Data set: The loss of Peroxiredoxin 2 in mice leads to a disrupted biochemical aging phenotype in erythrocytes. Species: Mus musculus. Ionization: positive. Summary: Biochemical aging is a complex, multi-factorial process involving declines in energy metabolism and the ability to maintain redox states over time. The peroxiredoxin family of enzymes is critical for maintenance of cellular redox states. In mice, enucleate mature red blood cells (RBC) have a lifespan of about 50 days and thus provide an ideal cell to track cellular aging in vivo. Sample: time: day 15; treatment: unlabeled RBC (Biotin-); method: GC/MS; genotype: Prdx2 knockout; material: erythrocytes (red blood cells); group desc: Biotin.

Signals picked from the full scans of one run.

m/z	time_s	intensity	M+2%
134.1	697	9.1e4	-
132.1	697	8.6e4	-
148.1	697	7.5e4	-
84.1	697	7.3e4	-
67.1	697	6.3e4	-
53.0	698	8.0e4	-
72.3	698	1.1e5	-
77.1	699	6.9e4	-
206.3	702	1.1e5	-
281.2	702	1.1e5	-
74.0	702	7.3e4	-
72.1	703	8.0e4	-
221.1	703	1.4e5	-
132.8	705	7.3e4	-
145.1	705	7.7e4	-
96.5	705	6.3e4	-
191.1	706	6.6e4	-
327.2	706	8.2e4	-
132.1	706	6.5e4	-
117.1	706	6.2e4	-
78.1	707	7.0e4	-
72.6	707	1.5e5	-
132.6	707	6.1e4	-
96.0	708	7.7e4	-
327.4	709	1.6e5	-
69.1	709	7.7e4	-
328.3	709	6.2e4	-
206.2	709	6.1e4	-
93.1	711	8.1e4	-
193.1	711	7.2e4	-
132.7	713	8.9e4	-
74.3	713	9.0e4	-
133.4	714	6.1e4	-
96.1	714	7.8e4	-
206.3	715	1.1e5	-
611.1	715	6.7e4	-
387.3	715	2.1e5	-
315.3	715	2.1e5	-
146.3	715	1.3e5	-
227.1	715	1.1e5	-
269.1	715	8.7e4	-
283.2	715	8.6e4	-
369.3	715	8.5e4	-
253.1	715	7.8e4	-
225.1	715	7.6e4	-
317.3	715	6.6e4	-
204.2	715	6.4e4	-
298.2	716	1.9e5	-
133.1	716	1.2e5	-
217.1	716	9.2e4	-
149.1	716	7.0e4	-
210.4	716	6.2e4	-
148.4	716	6.2e4	-
209.1	717	8.6e4	-
56.1	717	1.5e5	-
57.1	717	1.1e5	-
55.1	717	9.8e4	-
128.9	717	7.2e4	-
193.1	717	6.2e4	-
132.5	717	7.4e4	-
206.7	719	1.8e5	-
355.2	720	1.3e5	15
221.3	720	1.2e5	-
341.2	720	9.6e4	-
298.5	720	9.3e4	-
429.2	720	8.9e4	-
315.2	720	1.9e5	-
281.2	720	1.2e5	-
146.2	720	7.7e4	-
342.2	721	2.7e5	21
211.1	721	2.6e5	15
243.2	721	1.8e5	-
191.1	721	1.7e5	-
133.0	721	1.6e5	-
239.2	721	1.5e5	24
217.2	721	1.2e5	-
148.1	721	1.2e5	-
255.0	721	1.1e5	-
267.0	721	1.0e5	-
318.3	721	1.0e5	-
242.3	721	7.8e4	-
317.2	721	7.7e4	-
132.4	721	7.5e4	-
230.1	721	7.0e4	-
369.3	721	6.4e4	-
227.1	721	2.9e5	-
228.0	721	9.4e4	-
204.2	721	9.1e4	-
313.1	721	6.4e4	-
206.3	721	1.2e5	-
149.1	721	7.6e4	-
71.9	722	9.0e4	-
128.8	722	1.9e5	-
78.9	722	1.1e5	-
337.2	722	9.1e4	-
337.4	722	1.5e5	-
94.1	722	7.3e4	-
109.0	723	8.4e4	-
221.0	723	7.5e4	-
184.9	723	7.8e4	-
202.1	723	7.3e4	-
74.1	723	2.8e5	-
67.1	723	2.7e5	-
340.5	723	2.4e5	-
81.1	723	2.3e5	-
95.1	723	2.3e5	-
84.1	723	2.2e5	-
132.1	723	1.9e5	-
54.1	723	1.3e5	-
222.3	723	1.2e5	-
110.1	723	1.2e5	-
79.2	723	1.2e5	-
128.2	723	1.1e5	-
121.1	723	9.4e4	-
185.2	723	8.5e4	-
105.1	723	8.0e4	-
143.1	723	7.3e4	-
111.2	723	7.3e4	-
171.3	723	6.8e4	-
199.2	723	6.5e4	-
69.1	724	2.9e5	-
116.1	724	2.4e5	-
97.2	724	2.3e5	-
96.1	724	2.2e5	-
98.1	724	1.8e5	-
133.1	724	1.7e5	-
83.1	724	1.6e5	-
130.0	724	1.5e5	-
57.1	724	1.4e5	-
68.1	724	1.3e5	-
80.3	724	1.3e5	-
131.4	724	1.3e5	-
82.1	724	1.2e5	-
109.3	724	1.1e5	-
144.5	724	1.1e5	-
70.1	724	9.3e4	-
56.1	724	9.1e4	-
71.1	724	8.4e4	-
135.3	724	8.2e4	-
130.9	724	7.9e4	-
338.4	724	7.9e4	-
122.8	724	7.0e4	-
264.3	724	6.6e4	-
85.2	724	6.3e4	-
205.9	724	6.2e4	-
72.2	724	1.6e5	-
93.1	724	1.1e5	-
108.7	724	7.0e4	-
208.2	724	2.1e5	-
217.2	724	7.7e4	-
191.2	724	6.9e4	-
299.4	725	6.9e4	-
97.4	725	7.9e4	-
116.3	725	7.0e4	-
206.3	729	9.9e4	-
99.2	729	6.3e4	-
72.1	729	2.9e5	-
297.2	729	1.5e5	-
83.1	729	1.3e5	-
201.4	729	1.2e5	-
128.1	729	1.2e5	-
209.2	729	1.1e5	-
96.1	729	1.0e5	-
61.1	729	8.5e4	-
311.1	729	7.8e4	-
185.1	729	7.2e4	-
70.3	729	6.9e4	-
57.1	729	2.7e5	-
133.1	729	2.7e5	-
69.1	729	2.7e5	-
130.1	729	1.8e5	-
340.4	729	1.7e5	-
146.1	729	1.7e5	-
95.1	729	1.5e5	-
81.2	729	1.4e5	-
98.1	729	1.3e5	-
56.2	729	1.3e5	-
71.2	729	1.3e5	-
54.3	729	1.0e5	-
97.2	729	9.7e4	-
93.1	729	9.5e4	-
143.2	729	9.1e4	-
67.1	729	8.5e4	-
134.0	729	8.3e4	-
187.1	729	8.3e4	-
115.2	729	7.9e4	-
59.1	729	7.3e4	-
227.1	729	6.9e4	-
84.2	729	6.8e4	-
80.3	729	6.6e4	-
120.7	729	6.6e4	-
105.0	729	6.4e4	-
79.1	729	6.3e4	-
313.4	729	7.8e4	-
144.5	729	7.2e4	-
191.1	730	6.8e4	-
217.2	730	6.6e4	-
91.1	731	7.8e4	-
282.2	731	6.6e4	-
156.3	731	2.4e5	-
170.1	731	1.3e5	-
175.2	731	9.1e4	-
155.3	731	6.7e4	-
155.9	732	2.7e5	-
160.1	732	2.5e5	-
145.2	732	1.7e5	-
142.3	732	1.6e5	-
115.3	732	1.5e5	-
86.1	732	1.3e5	-
75.3	732	1.3e5	-
154.2	732	1.1e5	-
157.2	732	1.1e5	-
59.1	732	1.0e5	-
214.1	732	9.5e4	-
100.0	732	9.1e4	-
201.2	732	9.0e4	-
128.1	732	8.4e4	-
146.2	732	7.6e4	-
186.3	732	7.3e4	-
176.3	732	6.6e4	-
200.3	732	6.1e4	-
100.3	732	8.5e4	-
209.2	733	9.7e4	-
146.5	734	8.1e4	-
206.6	734	1.7e5	-
221.1	734	1.2e5	-
281.2	734	1.0e5	-
222.1	734	7.1e4	-
295.2	734	6.3e4	-
209.0	734	8.3e4	-
208.1	735	1.7e5	-
95.0	735	1.1e5	-
217.3	735	6.4e4	-
74.1	735	9.3e4	-
205.5	735	9.7e4	-
95.8	736	7.2e4	-
129.0	738	7.1e4	-
72.4	738	7.7e4	-
281.3	739	8.4e4	-
206.6	739	2.2e5	-
209.2	740	8.2e4	-
148.1	740	7.2e4	-
280.7	740	7.0e4	-
206.2	741	1.4e5	-
299.2	741	1.3e5	-
129.1	741	1.3e5	-
217.2	741	9.9e4	-
203.0	741	8.9e4	-
328.3	742	1.2e5	-
90.0	744	2.1e5	-
209.2	744	1.0e5	-
115.9	744	7.2e4	-
100.2	744	6.5e4	-
132.2	744	6.3e4	-
104.1	745	2.6e5	-
71.1	745	2.6e5	-
77.0	745	1.5e5	-
78.1	745	1.5e5	-
117.0	745	1.2e5	-
119.4	745	1.0e5	-
89.2	745	1.0e5	-
56.2	745	9.7e4	-
106.1	745	9.4e4	-
79.1	745	9.0e4	-
66.1	745	8.5e4	-
118.9	745	8.5e4	-
115.1	745	8.2e4	-
148.1	745	8.2e4	-
65.1	745	7.9e4	-
120.2	745	7.6e4	-
85.2	745	7.4e4	-
70.2	745	7.4e4	-
301.1	745	7.3e4	-
103.1	745	6.6e4	-
300.4	745	6.3e4	-
69.1	745	1.6e5	-
146.7	745	1.3e5	-
116.8	745	1.0e5	-
54.3	745	9.5e4	-
72.3	745	9.5e4	-
83.2	745	6.9e4	-
283.3	747	6.1e4	-
130.9	748	7.4e4	-
429.2	748	1.0e5	20
355.2	748	9.5e4	-
341.3	748	6.6e4	-
221.2	748	1.8e5	-
281.2	748	1.6e5	-
280.7	748	1.4e5	-
282.2	748	7.0e4	-
222.1	748	7.6e4	-
149.2	748	6.4e4	-
193.1	749	6.9e4	-
209.1	750	1.1e5	-
191.1	750	9.1e4	-
205.1	750	1.4e5	-
72.3	750	1.1e5	-
204.3	751	2.2e5	-
217.2	751	1.5e5	-
206.3	751	1.3e5	-
57.2	754	9.1e4	-
83.1	754	7.3e4	-
82.2	754	6.2e4	-
96.1	755	1.3e5	-
191.1	755	9.6e4	-
54.2	755	7.4e4	-
91.0	755	3.0e5	-
106.1	755	2.6e5	-
93.1	755	2.1e5	-
129.0	755	2.0e5	-
119.1	755	1.8e5	-
81.1	755	1.7e5	-
105.1	755	1.5e5	-
92.3	755	1.5e5	-
116.2	755	1.3e5	-
78.0	755	1.3e5	-
150.3	755	1.1e5	-
120.2	755	1.1e5	-
69.1	755	1.1e5	-
145.1	755	1.1e5	-
149.2	755	1.0e5	-
94.1	755	1.0e5	-
115.2	755	8.3e4	-
118.1	755	7.7e4	-
132.2	755	7.1e4	-
71.1	755	7.0e4	-
156.1	755	6.9e4	-
53.1	755	6.1e4	-
55.1	756	2.7e5	-
77.0	756	2.1e5	-
131.1	756	1.9e5	-
74.1	756	1.4e5	-
133.1	756	1.3e5	-
121.1	756	1.2e5	-
95.1	756	1.2e5	-
107.2	756	9.3e4	-
66.1	756	9.1e4	-
130.4	756	8.8e4	-
128.0	756	6.8e4	-
68.1	756	6.2e4	-
92.1	756	1.3e5	-
147.5	757	1.4e5	-
72.2	757	1.0e5	-
285.2	757	7.5e4	-
69.1	757	7.3e4	-
341.0	759	7.2e4	-
56.0	759	2.0e5	-
57.1	759	1.4e5	-
81.1	759	7.1e4	-
55.1	759	1.3e5	-
129.1	760	8.3e4	-
83.1	760	7.1e4	-
146.8	760	1.4e5	-
341.3	760	6.1e4	-
94.5	761	6.2e4	-
135.1	761	7.6e4	-
221.1	761	8.4e4	-
282.1	761	6.7e4	-
96.1	762	8.0e4	-
239.3	762	6.9e4	-
318.2	763	9.3e4	-
315.3	763	7.8e4	-
205.2	763	6.2e4	-
148.1	763	7.4e4	-
146.5	764	1.1e5	-
340.8	764	7.7e4	-
132.7	764	6.9e4	-
324.9	765	7.1e4	-
326.1	765	1.3e5	-
325.2	765	1.2e5	-
117.2	765	7.7e4	-
215.2	765	6.2e4	-
95.1	766	7.4e4	-
77.0	767	1.1e5	-
128.6	767	7.1e4	-
146.1	767	6.3e4	-
205.5	768	8.6e4	-
146.5	768	7.7e4	-
96.0	768	7.8e4	-
191.1	768	1.6e5	-
315.3	768	9.0e4	-
91.1	768	6.4e4	-
299.1	769	1.9e5	-
132.8	769	9.4e4	-
117.0	769	7.7e4	-
131.1	769	7.5e4	-
76.0	769	6.2e4	-
318.2	770	6.5e4	-
280.9	770	1.0e5	-
204.2	771	1.7e5	-
205.2	771	1.3e5	-
246.2	771	1.2e5	-
217.2	771	1.0e5	-
149.2	771	6.9e4	-
156.2	771	6.6e4	-
148.1	771	8.1e4	-
267.0	771	7.2e4	-
203.4	771	6.9e4	-
74.1	772	9.4e4	-
117.1	772	7.9e4	-
